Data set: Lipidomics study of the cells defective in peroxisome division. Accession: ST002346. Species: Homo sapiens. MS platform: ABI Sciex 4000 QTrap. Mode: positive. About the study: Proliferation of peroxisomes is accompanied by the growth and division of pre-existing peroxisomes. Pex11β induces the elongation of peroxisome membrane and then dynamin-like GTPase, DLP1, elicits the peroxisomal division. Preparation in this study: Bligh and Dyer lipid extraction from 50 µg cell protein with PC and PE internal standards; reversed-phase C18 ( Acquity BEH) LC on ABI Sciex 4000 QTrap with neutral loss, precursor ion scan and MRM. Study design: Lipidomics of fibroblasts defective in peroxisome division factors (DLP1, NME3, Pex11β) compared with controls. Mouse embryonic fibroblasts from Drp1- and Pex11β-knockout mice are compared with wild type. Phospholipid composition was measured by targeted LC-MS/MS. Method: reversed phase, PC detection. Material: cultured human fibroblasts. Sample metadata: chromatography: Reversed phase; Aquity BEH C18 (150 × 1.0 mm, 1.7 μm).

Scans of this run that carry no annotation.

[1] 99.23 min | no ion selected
mz,intensity
649.90,100
1026.00,100
1035.00,100

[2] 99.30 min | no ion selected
mz,intensity
1061.10,100

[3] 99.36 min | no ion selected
mz,intensity
1052.60,100

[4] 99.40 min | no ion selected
mz,intensity
983.30,100

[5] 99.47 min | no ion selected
mz,intensity
965.70,100

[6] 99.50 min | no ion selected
mz,intensity
679.00,100
1064.70,100

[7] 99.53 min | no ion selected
mz,intensity
1052.70,100

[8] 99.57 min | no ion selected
mz,intensity
1028.80,100

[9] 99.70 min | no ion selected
mz,intensity
494.80,100
1061.60,100

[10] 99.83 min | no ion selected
mz,intensity
625.90,100

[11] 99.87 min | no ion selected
mz,intensity
1061.40,50
1062.50,100

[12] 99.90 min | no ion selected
mz,intensity
1093.30,100

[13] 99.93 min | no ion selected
mz,intensity
1062.10,100
